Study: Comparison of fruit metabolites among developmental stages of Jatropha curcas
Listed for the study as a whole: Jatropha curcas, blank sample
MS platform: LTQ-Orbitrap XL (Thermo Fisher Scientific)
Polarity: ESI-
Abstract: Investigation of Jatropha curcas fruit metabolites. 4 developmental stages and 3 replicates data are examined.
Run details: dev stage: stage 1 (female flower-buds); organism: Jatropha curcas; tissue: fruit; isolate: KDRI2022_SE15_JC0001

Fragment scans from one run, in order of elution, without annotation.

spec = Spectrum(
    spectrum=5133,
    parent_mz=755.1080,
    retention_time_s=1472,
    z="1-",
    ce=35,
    msms=[(585.025,100),(586.025,31),(603.082,30),(541.144,20),(604.052,10),(542.099,7),(433.135,6)]
)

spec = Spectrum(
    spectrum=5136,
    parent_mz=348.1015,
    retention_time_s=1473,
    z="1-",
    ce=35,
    msms=[(207.077,100),(304.099,90)]
)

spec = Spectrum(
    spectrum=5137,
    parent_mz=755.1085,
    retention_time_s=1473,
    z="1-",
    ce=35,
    msms=[(584.991,100),(603.079,33),(541.060,23),(433.058,9)]
)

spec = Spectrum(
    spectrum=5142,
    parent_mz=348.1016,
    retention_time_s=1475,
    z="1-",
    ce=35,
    msms=[(207.054,100),(304.133,77)]
)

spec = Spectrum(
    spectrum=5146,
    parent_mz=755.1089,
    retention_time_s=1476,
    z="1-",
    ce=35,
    msms=[(585.029,100),(603.137,36),(541.161,22),(433.132,7)]
)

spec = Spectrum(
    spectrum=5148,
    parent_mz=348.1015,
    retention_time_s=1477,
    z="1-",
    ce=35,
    msms=[(207.055,100),(304.076,85)]
)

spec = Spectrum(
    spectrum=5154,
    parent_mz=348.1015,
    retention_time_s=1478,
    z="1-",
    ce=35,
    msms=[(207.050,100),(304.093,81)]
)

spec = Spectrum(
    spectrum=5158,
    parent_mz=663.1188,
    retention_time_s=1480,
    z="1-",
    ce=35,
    msms=[(511.072,100),(493.116,39),(349.096,6)]
)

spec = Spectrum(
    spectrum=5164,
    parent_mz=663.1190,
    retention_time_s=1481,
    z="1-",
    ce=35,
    msms=[(511.152,100),(493.027,37),(516.181,10),(349.034,6)]
)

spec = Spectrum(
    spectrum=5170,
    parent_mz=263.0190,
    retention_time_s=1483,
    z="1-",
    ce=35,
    msms=[(191.047,100),(219.010,95),(235.074,7)]
)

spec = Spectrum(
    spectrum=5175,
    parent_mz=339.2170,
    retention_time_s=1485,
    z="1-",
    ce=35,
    msms=[(321.213,100),(251.176,16),(322.207,5)]
)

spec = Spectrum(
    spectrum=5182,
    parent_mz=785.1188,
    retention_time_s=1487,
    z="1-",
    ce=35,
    msms=[(615.037,100),(633.006,27),(571.046,17),(463.083,8)]
)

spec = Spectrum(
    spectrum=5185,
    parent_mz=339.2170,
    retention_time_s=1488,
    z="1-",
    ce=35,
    msms=[(321.199,100),(251.195,18),(322.221,5)]
)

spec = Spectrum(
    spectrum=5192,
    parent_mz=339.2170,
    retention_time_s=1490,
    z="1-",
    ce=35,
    msms=[(321.249,100),(251.214,17),(322.261,4),(303.310,4)]
)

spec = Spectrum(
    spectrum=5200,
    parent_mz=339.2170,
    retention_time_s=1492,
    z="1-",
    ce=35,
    msms=[(321.203,100),(251.159,18),(322.233,9)]
)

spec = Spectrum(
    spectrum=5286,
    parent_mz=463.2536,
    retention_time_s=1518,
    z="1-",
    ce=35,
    msms=[(417.136,100)]
)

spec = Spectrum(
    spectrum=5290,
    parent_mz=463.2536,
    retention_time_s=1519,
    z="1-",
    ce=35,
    msms=[(417.184,100)]
)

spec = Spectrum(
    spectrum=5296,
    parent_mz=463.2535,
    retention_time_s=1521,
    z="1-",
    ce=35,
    msms=[(417.193,100)]
)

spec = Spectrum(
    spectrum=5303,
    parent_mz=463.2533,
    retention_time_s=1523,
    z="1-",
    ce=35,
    msms=[(417.265,100)]
)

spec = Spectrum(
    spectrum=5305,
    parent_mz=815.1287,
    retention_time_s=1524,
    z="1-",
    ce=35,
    msms=[(644.984,100),(663.046,24),(601.090,13),(493.123,7)]
)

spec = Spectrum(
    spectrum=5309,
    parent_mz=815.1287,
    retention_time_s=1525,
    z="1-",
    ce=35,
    msms=[(644.990,100),(663.103,24),(601.066,15),(493.151,8)]
)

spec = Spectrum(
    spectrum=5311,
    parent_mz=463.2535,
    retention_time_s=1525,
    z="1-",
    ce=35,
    msms=[(417.170,100)]
)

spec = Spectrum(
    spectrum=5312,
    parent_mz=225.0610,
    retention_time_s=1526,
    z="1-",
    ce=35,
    msms=[(179.098,100),(207.206,13)]
)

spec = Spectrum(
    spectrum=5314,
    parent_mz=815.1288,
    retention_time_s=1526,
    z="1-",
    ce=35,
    msms=[(644.990,100),(663.051,25),(601.177,13),(493.176,7)]
)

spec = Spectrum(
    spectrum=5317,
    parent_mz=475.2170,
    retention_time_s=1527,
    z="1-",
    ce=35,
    msms=[(373.032,100),(331.181,84),(413.027,82),(466.095,32),(372.414,28),(142.961,23),(412.271,13),(399.152,11),(431.057,9),(312.675,9),(429.365,7),(453.182,7),(457.391,6),(466.904,5)]
)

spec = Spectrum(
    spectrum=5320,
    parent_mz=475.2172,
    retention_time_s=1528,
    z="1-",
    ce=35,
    msms=[(412.983,100),(372.967,83),(331.039,82),(466.014,38),(372.347,24),(142.950,19),(431.061,11),(412.232,9),(428.804,6),(313.215,6),(300.996,5),(453.181,4)]
)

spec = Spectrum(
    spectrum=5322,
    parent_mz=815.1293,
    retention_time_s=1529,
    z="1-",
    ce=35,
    msms=[(645.003,100),(662.994,24),(601.083,14),(493.087,5)]
)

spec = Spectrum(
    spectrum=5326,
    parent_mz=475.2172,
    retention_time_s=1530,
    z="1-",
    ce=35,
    msms=[(412.844,100),(373.042,70),(331.175,69),(372.420,38),(465.917,32),(142.931,18),(453.178,11),(430.714,7),(433.079,4),(428.999,4)]
)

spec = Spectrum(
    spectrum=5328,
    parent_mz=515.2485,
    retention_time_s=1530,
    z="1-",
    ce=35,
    msms=[(353.162,100),(412.979,88),(471.146,40),(371.275,37),(289.206,31),(497.250,26),(452.962,21),(470.490,8),(479.100,6),(285.232,6),(245.098,6)]
)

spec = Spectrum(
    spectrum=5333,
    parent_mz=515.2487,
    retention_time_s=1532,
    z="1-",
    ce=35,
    msms=[(413.060,100),(353.241,85),(289.101,34),(371.165,30),(471.218,29),(497.198,29),(453.022,26),(479.242,8),(285.158,8),(245.233,5)]
)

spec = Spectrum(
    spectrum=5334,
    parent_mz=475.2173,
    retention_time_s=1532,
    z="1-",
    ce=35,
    msms=[(372.955,100),(413.016,84),(465.989,78),(331.104,65),(453.015,25),(412.260,19),(372.214,13),(143.070,9),(431.084,8)]
)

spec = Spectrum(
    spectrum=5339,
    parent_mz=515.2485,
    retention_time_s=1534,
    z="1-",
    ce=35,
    msms=[(413.071,100),(353.204,87),(289.035,61),(497.203,43),(371.152,37),(471.138,35),(453.112,22),(245.099,9),(285.157,8),(479.170,7),(470.491,7),(496.586,6),(330.869,5)]
)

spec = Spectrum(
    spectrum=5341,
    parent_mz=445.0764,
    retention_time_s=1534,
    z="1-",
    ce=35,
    msms=[(309.083,100),(324.996,12),(327.071,11),(426.988,10),(355.105,9),(401.081,4)]
)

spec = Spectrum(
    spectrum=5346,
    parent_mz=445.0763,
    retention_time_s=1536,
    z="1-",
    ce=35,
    msms=[(309.039,100),(324.866,11),(327.066,10),(355.118,9),(427.107,8)]
)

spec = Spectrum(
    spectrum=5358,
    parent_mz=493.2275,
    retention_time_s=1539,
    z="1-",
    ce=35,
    msms=[(446.979,100),(315.197,4)]
)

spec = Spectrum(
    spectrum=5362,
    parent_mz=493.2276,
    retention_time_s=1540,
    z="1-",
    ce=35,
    msms=[(447.001,100),(315.142,5)]
)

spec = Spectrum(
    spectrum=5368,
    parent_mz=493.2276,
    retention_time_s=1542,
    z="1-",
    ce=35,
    msms=[(446.951,100),(315.174,5)]
)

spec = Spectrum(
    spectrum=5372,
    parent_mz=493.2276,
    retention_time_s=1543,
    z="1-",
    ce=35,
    msms=[(448.091,100),(447.137,30)]
)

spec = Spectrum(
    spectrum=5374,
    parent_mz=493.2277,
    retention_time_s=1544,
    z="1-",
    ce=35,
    msms=[(447.126,100),(446.511,17),(315.258,5)]
)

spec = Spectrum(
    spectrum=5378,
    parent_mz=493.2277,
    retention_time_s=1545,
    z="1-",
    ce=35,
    msms=[(448.055,100),(447.165,51)]
)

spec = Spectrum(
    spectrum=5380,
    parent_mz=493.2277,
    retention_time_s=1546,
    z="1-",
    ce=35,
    msms=[(446.994,100),(315.076,5)]
)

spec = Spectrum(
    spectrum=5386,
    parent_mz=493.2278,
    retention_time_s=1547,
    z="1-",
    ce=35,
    msms=[(446.961,100),(315.121,4)]
)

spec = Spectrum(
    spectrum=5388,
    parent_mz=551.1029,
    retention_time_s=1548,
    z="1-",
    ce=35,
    msms=[(342.990,100)]
)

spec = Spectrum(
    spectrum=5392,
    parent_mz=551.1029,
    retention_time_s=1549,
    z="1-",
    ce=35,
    msms=[(343.015,100)]
)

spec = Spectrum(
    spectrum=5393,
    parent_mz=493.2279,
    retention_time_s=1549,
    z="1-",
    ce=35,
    msms=[(447.022,100)]
)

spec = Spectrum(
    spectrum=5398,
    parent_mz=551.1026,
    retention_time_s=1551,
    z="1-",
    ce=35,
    msms=[(343.030,100)]
)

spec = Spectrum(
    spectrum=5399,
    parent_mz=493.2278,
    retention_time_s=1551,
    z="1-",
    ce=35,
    msms=[(447.035,100)]
)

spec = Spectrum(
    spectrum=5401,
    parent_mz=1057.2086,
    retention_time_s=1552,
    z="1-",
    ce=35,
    msms=[(828.777,100),(393.094,58),(977.969,58),(875.372,51),(712.534,44),(711.922,42),(664.168,41),(811.135,41),(913.375,37),(674.617,36),(858.739,23),(810.335,21),(942.256,19)]
)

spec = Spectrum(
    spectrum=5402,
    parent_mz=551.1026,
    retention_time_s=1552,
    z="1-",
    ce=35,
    msms=[(344.023,100),(343.040,42)]
)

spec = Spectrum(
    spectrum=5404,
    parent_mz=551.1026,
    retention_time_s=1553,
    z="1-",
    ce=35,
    msms=[(342.989,100)]
)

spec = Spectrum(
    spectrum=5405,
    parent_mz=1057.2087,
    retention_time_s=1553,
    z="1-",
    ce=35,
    msms=[(763.196,100),(1027.020,85),(889.617,75),(713.304,54),(592.609,52),(883.283,49),(570.181,44),(977.480,44),(843.172,28),(828.579,26),(711.831,23)]
)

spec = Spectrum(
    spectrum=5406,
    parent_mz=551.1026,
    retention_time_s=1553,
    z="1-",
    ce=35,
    msms=[(344.018,100),(343.066,47)]
)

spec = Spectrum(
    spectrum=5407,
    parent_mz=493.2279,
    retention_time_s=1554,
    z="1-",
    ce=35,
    msms=[(447.062,100)]
)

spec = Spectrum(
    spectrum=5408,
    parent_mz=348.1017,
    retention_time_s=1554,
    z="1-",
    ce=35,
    msms=[(207.050,100),(304.070,84)]
)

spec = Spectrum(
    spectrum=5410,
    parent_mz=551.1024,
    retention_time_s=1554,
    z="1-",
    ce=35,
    msms=[(343.025,100)]
)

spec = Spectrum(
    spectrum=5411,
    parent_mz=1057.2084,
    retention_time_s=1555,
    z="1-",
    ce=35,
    msms=[(827.942,100),(1039.295,36),(997.103,24),(829.082,16),(765.135,12),(673.374,11),(785.099,10)]
)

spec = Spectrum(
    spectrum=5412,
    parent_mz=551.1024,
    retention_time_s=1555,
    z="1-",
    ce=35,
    msms=[(344.134,100),(343.058,50)]
)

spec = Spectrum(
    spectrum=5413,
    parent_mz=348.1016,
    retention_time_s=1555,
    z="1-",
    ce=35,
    msms=[(207.078,100),(304.139,88)]
)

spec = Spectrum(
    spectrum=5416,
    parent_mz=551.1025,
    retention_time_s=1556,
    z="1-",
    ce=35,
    msms=[(343.068,100)]
)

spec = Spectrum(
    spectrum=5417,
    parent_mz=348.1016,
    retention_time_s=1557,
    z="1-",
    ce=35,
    msms=[(207.048,100),(304.001,81)]
)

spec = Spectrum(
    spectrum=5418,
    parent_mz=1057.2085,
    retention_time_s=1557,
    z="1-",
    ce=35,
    msms=[(828.185,100),(817.213,69),(1034.412,42),(845.155,41),(827.265,38),(845.778,29),(829.221,26),(988.592,20),(886.729,14),(1039.324,11),(740.441,11),(539.194,9),(931.587,7)]
)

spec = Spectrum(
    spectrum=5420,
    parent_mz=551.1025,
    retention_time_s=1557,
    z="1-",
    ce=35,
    msms=[(344.084,100),(343.082,47)]
)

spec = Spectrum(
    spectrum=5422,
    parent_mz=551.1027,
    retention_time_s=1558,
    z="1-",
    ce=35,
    msms=[(343.039,100)]
)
